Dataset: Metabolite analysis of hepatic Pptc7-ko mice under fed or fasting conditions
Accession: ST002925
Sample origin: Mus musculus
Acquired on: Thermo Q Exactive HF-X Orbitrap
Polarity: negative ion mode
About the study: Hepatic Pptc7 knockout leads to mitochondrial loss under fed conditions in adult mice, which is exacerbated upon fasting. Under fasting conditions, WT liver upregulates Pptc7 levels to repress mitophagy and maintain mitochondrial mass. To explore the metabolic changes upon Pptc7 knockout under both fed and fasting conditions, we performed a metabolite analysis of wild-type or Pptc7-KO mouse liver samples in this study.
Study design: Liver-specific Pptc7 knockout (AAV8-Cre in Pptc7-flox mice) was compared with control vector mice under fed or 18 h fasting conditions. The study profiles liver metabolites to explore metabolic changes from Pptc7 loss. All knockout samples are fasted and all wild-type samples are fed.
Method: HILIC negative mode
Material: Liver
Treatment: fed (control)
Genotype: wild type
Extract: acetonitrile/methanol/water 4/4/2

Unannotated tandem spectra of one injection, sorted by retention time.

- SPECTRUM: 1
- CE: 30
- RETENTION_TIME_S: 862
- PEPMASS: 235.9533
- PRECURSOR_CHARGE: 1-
61.9873 (100.0)
217.9097 (4.3)
$$$$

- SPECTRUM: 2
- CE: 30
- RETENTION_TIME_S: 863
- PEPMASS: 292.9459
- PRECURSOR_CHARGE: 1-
232.9245 (16.1)
274.8810 (100.0)
$$$$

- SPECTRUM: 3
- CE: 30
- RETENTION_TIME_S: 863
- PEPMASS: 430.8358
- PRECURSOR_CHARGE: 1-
412.8251 (100.0)
$$$$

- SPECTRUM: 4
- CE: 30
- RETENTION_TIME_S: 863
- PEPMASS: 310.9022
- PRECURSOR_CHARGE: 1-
232.9246 (2.1)
274.8812 (100.0)
292.8918 (58.3)
$$$$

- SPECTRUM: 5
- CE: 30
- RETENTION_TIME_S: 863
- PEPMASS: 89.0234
52.9643 (1.0)
71.0128 (2.9)
74.9662 (0.8)
87.0079 (2.1)
89.0235 (100.0)
$$$$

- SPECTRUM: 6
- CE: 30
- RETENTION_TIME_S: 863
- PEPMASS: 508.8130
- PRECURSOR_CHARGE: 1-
227.1209 (0.9)
412.8241 (3.7)
472.7899 (0.9)
490.8025 (42.3)
508.8131 (100.0)
$$$$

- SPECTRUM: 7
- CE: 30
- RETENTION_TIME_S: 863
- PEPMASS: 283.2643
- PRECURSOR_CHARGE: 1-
201.0253 (0.7)
283.2644 (100.0)
$$$$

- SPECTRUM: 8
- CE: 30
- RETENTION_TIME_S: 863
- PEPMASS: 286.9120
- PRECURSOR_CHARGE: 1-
232.9246 (100.0)
$$$$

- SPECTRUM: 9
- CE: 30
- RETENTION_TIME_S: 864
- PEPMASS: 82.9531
66.9582 (3.6)
82.9532 (100.0)
$$$$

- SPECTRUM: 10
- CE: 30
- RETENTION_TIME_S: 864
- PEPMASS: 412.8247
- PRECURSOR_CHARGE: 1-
82.9531 (1.6)
370.8684 (0.6)
395.8209 (0.5)
412.8253 (100.0)
$$$$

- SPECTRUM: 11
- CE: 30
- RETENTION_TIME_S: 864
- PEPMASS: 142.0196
59.0128 (87.3)
60.0161 (100.0)
63.0155 (12.8)
96.9707 (11.7)
138.9632 (11.4)
$$$$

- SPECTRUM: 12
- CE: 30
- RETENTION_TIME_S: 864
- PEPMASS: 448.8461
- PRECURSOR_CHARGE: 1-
412.8253 (100.0)
$$$$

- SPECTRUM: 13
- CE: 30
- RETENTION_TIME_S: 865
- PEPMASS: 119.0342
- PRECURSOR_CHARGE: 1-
55.7547 (93.7)
74.1958 (93.0)
85.8806 (99.6)
106.9001 (100.0)
$$$$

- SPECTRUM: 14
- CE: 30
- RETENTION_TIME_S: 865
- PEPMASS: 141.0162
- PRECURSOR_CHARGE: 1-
55.0741 (6.1)
59.0128 (100.0)
85.8773 (10.7)
116.9643 (6.1)
$$$$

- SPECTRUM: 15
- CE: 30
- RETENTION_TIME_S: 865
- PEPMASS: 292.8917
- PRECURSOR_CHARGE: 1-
232.9246 (15.5)
274.8811 (100.0)
292.8916 (25.8)
$$$$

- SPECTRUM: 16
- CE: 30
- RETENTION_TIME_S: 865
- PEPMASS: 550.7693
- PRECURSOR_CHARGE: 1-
60.0080 (1.3)
114.9974 (1.3)
226.8925 (3.4)
226.9061 (3.0)
249.0598 (1.4)
274.8811 (10.2)
351.8079 (1.5)
369.8882 (1.7)
393.1277 (1.4)
508.8130 (3.9)
532.7589 (51.3)
544.9961 (1.8)
550.7695 (100.0)
$$$$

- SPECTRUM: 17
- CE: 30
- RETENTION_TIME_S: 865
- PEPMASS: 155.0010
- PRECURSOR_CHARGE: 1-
58.9835 (2.6)
59.0128 (100.0)
136.9360 (4.5)
$$$$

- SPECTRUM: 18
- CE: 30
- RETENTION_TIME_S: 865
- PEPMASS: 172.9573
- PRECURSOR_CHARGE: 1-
154.9467 (100.0)
172.9573 (13.6)
$$$$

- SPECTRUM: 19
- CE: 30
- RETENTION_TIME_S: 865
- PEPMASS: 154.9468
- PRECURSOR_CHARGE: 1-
59.0128 (100.0)
136.9361 (3.6)
154.9467 (38.6)
$$$$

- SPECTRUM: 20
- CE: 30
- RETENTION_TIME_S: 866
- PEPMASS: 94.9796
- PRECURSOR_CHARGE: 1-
76.9691 (100.0)
94.9797 (26.6)
$$$$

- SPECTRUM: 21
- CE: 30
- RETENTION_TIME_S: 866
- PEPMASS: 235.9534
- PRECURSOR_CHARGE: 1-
61.9874 (100.0)
217.9093 (4.3)
$$$$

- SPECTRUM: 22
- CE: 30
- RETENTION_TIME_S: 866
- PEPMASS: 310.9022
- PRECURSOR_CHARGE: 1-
232.9244 (2.7)
274.8812 (100.0)
292.8917 (57.0)
$$$$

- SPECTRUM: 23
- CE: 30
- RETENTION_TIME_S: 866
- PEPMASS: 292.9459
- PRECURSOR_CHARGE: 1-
232.9245 (14.7)
274.8811 (100.0)
$$$$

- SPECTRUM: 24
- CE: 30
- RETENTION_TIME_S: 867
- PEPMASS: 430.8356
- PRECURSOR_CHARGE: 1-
412.8250 (100.0)
$$$$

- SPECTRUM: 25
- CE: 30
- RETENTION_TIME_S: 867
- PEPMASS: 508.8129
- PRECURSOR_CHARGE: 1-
227.1221 (1.0)
412.8252 (5.0)
472.7903 (0.9)
490.8027 (42.5)
508.8134 (100.0)
$$$$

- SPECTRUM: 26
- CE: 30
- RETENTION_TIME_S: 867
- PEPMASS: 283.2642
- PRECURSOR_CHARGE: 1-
201.0250 (0.6)
283.2644 (100.0)
$$$$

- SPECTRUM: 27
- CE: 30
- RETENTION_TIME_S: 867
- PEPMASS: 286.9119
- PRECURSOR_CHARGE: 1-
232.9246 (100.0)
$$$$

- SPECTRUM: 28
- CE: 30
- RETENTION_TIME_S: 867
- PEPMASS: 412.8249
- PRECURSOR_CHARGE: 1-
82.9532 (1.6)
370.8682 (0.5)
412.8252 (100.0)
$$$$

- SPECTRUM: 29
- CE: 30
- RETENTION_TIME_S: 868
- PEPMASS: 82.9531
66.9582 (3.5)
82.9532 (100.0)
$$$$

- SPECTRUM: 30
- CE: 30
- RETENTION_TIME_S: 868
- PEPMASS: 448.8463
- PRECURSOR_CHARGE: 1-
412.8253 (100.0)
$$$$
